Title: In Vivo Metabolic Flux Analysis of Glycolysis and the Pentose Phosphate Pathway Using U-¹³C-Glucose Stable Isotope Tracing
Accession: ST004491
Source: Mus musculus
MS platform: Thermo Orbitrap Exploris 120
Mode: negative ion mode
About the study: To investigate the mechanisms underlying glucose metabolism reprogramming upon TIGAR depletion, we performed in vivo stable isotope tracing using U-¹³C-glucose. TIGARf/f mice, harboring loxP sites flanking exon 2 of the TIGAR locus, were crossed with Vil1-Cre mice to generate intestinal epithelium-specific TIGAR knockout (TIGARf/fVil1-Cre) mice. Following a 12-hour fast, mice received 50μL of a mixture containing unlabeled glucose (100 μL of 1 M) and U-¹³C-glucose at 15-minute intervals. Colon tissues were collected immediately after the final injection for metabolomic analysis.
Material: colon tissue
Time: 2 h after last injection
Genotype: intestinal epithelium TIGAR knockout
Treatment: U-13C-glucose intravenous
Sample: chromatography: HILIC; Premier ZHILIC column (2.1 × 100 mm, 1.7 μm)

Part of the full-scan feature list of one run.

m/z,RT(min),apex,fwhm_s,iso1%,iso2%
117.929,7.36,1.8e6,4,-,-
176.895,7.36,4.0e5,4,-,-
159.939,7.37,2.5e5,4,-,-
141.017,7.39,4.8e5,11,-,-
99.926,7.39,4.5e5,11,-,-
136.892,7.39,9.5e5,5,-,-
135.895,7.40,3.5e5,4,-,-
98.949,7.41,2.5e5,12,-,-
168.989,7.42,7.4e5,8,-,-
218.958,7.42,2.8e5,80,-,-
114.934,7.44,8.0e5,5,-,-
192.911,7.44,3.7e5,2,-,-
117.929,7.45,1.7e6,6,-,-
333.792,7.46,3.8e5,133,-,-
168.989,7.47,7.1e5,5,-,-
89.024,7.47,5.2e5,5,-,-
192.911,7.49,3.8e5,4,-,-
201.025,7.49,4.2e5,5,-,-
134.047,7.50,2.9e5,15,11,-
114.934,7.52,7.8e5,11,-,-
112.052,7.53,8.3e5,3,-,-
99.926,7.53,3.8e5,19,-,-
199.851,7.53,7.3e5,12,-,-
118.927,7.54,4.7e5,12,-,-
135.895,7.55,3.5e5,10,-,-
89.024,7.57,4.9e5,4,-,-
190.986,7.59,2.9e5,12,-,-
201.025,7.59,5.0e5,4,-,-
176.895,7.59,2.8e5,16,-,-
135.895,7.60,3.4e5,1,-,-
141.017,7.61,4.6e5,9,-,-
135.895,7.63,3.2e5,4,-,-
89.024,7.64,5.0e5,2,-,-
192.911,7.64,3.2e5,5,-,-
112.052,7.64,8.3e5,3,-,-
117.929,7.65,1.6e6,19,-,-
332.795,7.66,2.4e5,165,-,-
192.911,7.66,2.8e5,2,-,-
118.927,7.66,4.5e5,4,-,-
159.939,7.66,2.7e5,22,-,-
